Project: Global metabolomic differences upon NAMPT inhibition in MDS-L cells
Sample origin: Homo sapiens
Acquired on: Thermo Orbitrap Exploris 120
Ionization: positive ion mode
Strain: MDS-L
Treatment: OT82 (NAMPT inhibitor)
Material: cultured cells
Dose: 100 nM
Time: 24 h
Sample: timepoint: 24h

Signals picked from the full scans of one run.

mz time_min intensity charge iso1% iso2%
768.554 2.09 2.3e5 1 54 -
255.159 2.09 2.3e5 - - -
191.164 2.09 2.1e5 - - -
416.352 2.09 2.0e5 - - -
409.220 2.09 1.9e5 - - -
806.570 2.09 1.8e5 1 41 -
205.017 2.09 1.7e5 - - -
84.081 2.09 1.2e5 - - -
734.564 2.09 1.2e5 - - -
193.159 2.09 1.1e5 - - -
80.948 2.09 9.4e4 - - -
830.568 2.09 7.9e4 - - -
294.865 2.09 7.9e4 - - -
223.064 2.09 7.2e4 - - -
133.101 2.09 7.0e4 - - -
81.053 2.09 5.9e4 - - -
131.162 2.09 5.5e4 - - -
811.605 2.09 5.4e4 - - -
381.243 2.09 5.4e4 - - -
130.533 2.10 3.0e5 - - -
398.327 2.10 2.9e5 1 31 -
780.553 2.10 2.3e5 1 67 -
90.008 2.10 1.8e5 - - -
273.254 2.10 1.7e5 - - -
828.339 2.10 1.6e5 2 51 -
806.828 2.10 1.6e5 - - -
372.882 2.10 1.3e5 - - -
534.255 2.10 1.2e5 - - -
744.555 2.10 9.5e4 - - -
108.023 2.10 6.2e4 - - -
495.199 2.10 5.5e4 - - -
822.524 2.10 4.6e4 - - -
180.138 2.10 4.0e4 - - -
83.060 2.10 4.9e5 - - -
113.071 2.10 4.7e5 - - -
754.537 2.10 2.9e5 1 44 -
759.573 2.10 2.8e5 - - -
750.544 2.10 1.8e5 - - -
101.071 2.10 1.7e5 - - -
555.185 2.10 1.2e5 - - -
562.286 2.10 1.0e5 - - -
834.601 2.10 7.8e4 - - -
726.539 2.10 7.4e4 - - -
766.539 2.10 7.1e4 - - -
754.062 2.10 6.9e4 - - -
705.526 2.10 6.8e4 - - -
313.198 2.10 6.5e4 - - -
262.178 2.10 5.8e4 - - -
508.857 2.10 5.3e4 - - -
181.988 2.10 4.7e4 - - -
84.044 2.10 4.6e4 - - -
194.118 2.10 4.6e4 - - -
757.558 2.10 3.9e4 - - -
892.363 2.11 2.4e5 2 64 -
177.164 2.11 1.7e5 - - -
348.326 2.11 1.7e5 1 32 -
195.174 2.11 1.7e5 - - -
914.376 2.11 1.6e5 2 106 -
227.125 2.11 1.4e5 - - -
329.271 2.11 8.8e4 - - -
307.188 2.11 7.2e4 - - -
135.081 2.11 7.0e4 - - -
889.885 2.11 6.9e4 2 126 -
502.303 2.11 5.7e4 - - -
796.584 2.11 5.5e4 - - -
273.097 2.11 5.0e4 - - -
811.669 2.11 4.5e4 - - -
295.227 2.11 2.9e5 1 24 -
88.076 2.11 1.3e5 - - -
151.075 2.11 1.0e5 - - -
183.988 2.11 8.1e4 - - -
153.127 2.11 6.9e4 - - -
179.093 2.11 6.9e4 - - -
912.399 2.11 5.7e4 - - -
284.910 2.11 5.6e4 - - -
249.146 2.11 5.5e4 - - -
418.748 2.11 5.1e4 - - -
385.167 2.11 4.8e4 - - -
536.166 2.11 4.4e4 - - -
769.593 2.11 4.0e4 - - -
407.241 2.11 2.9e4 - - -
279.093 2.11 4.5e5 1 24 -
313.238 2.11 2.2e5 - - -
301.076 2.11 1.3e5 - - -
375.212 2.11 9.1e4 - - -
152.995 2.11 8.4e4 - - -
185.154 2.11 7.6e4 - - -
722.512 2.11 5.9e4 - - -
138.995 2.11 5.1e4 - - -
376.306 2.11 4.9e4 - - -
175.112 2.11 4.3e4 - - -
172.977 2.11 4.3e4 - - -
702.544 2.11 3.4e4 - - -
790.536 2.11 3.3e4 - - -
113.071 2.12 3.9e5 - - -
256.300 2.12 3.6e5 1 18 -
323.183 2.12 7.7e4 - - -
67.042 2.12 6.6e4 - - -
734.565 2.12 6.2e4 - - -
454.171 2.12 5.0e4 - - -
349.199 2.12 4.5e4 - - -
197.154 2.12 4.0e4 - - -
770.567 2.12 3.9e4 - - -
813.620 2.12 3.4e4 - - -
354.932 2.12 3.3e4 - - -
192.138 2.12 2.0e5 - - -
158.096 2.12 1.0e5 - - -
272.258 2.12 9.3e4 - - -
498.902 2.12 9.3e4 - - -
274.201 2.12 8.5e4 - - -
87.004 2.12 5.3e4 - - -
593.018 2.12 4.7e4 - - -
383.204 2.12 4.5e4 - - -
328.248 2.12 4.5e4 - - -
441.210 2.12 4.3e4 - - -
528.411 2.12 4.1e4 - - -
851.558 2.12 3.9e4 - - -
154.967 2.12 3.2e4 - - -
311.221 2.12 3.0e4 - - -
448.291 2.13 2.9e5 1 22 -
314.305 2.13 2.2e5 1 26 -
430.914 2.13 2.0e5 - - -
493.241 2.13 1.5e5 - - -
804.552 2.13 9.9e4 - - -
440.869 2.13 9.6e4 - - -
302.233 2.13 7.8e4 - - -
832.585 2.13 6.1e4 - - -
618.090 2.13 5.5e4 - - -
524.371 2.13 5.3e4 - - -
488.286 2.13 4.6e4 - - -
283.191 2.13 4.6e4 - - -
381.225 2.13 4.4e4 - - -
364.321 2.13 4.0e4 - - -
876.571 2.13 3.3e4 - - -
286.238 2.13 3.2e4 - - -
610.185 2.13 3.1e4 - - -
298.347 2.13 4.3e5 1 23 -
446.311 2.13 2.2e5 1 22 -
418.280 2.13 1.7e5 - - -
734.360 2.13 9.6e4 - - -
383.243 2.13 7.8e4 - - -
439.209 2.13 7.5e4 - - -
297.133 2.13 7.4e4 - - -
291.157 2.13 6.2e4 - - -
706.329 2.13 6.2e4 - - -
286.310 2.13 5.9e4 - - -
424.342 2.13 4.8e4 - - -
784.583 2.13 4.7e4 - - -
337.235 2.13 4.7e4 - - -
558.422 2.13 4.4e4 - - -
342.264 2.13 3.5e4 - - -
173.078 2.13 3.3e4 - - -
616.093 2.13 3.0e4 - - -
415.246 2.13 2.9e4 - - -
299.183 2.14 2.9e5 1 19 -
311.185 2.14 1.2e5 - - -
171.138 2.14 8.5e4 - - -
389.727 2.14 6.7e4 - - -
225.148 2.14 5.7e4 - - -
257.175 2.14 5.6e4 - - -
277.201 2.14 5.1e4 - - -
333.167 2.14 4.5e4 - - -
445.314 2.14 3.4e4 - - -
346.332 2.14 3.2e4 - - -
356.280 2.14 2.7e4 - - -
304.894 2.14 2.6e5 - - -
329.005 2.14 2.2e5 - - -
327.008 2.14 1.9e5 - - -
239.162 2.14 1.3e5 - - -
218.920 2.14 9.9e4 - - -
225.196 2.14 5.7e4 - - -
331.002 2.14 5.3e4 - - -
267.196 2.14 3.4e4 - - -
169.122 2.14 3.2e4 - - -
158.964 2.15 3.8e5 - - -
216.923 2.15 3.6e5 - - -
198.185 2.15 2.8e5 - - -
294.939 2.15 1.6e5 - - -
159.969 2.15 1.5e5 - - -
322.259 2.15 9.7e4 - - -
209.946 2.15 8.4e4 - - -
530.390 2.15 4.7e4 - - -
253.180 2.15 4.3e4 - - -
242.925 2.15 4.1e4 - - -
405.224 2.15 3.3e4 - - -
507.257 2.15 1.5e5 - - -
209.154 2.15 8.1e4 - - -
194.154 2.15 7.9e4 - - -
376.357 2.15 7.8e4 - - -
431.206 2.15 5.2e4 - - -
199.169 2.15 4.0e4 - - -
340.321 2.16 2.5e5 - - -
494.254 2.16 4.5e5 1 51 -
446.254 2.16 2.1e5 - - -
537.119 2.16 1.4e5 - - -
277.096 2.16 1.3e5 - - -
236.069 2.16 1.2e5 - - -
515.136 2.16 4.0e5 - - -
165.076 2.16 3.7e5 - - -
244.074 2.16 1.7e5 - - -
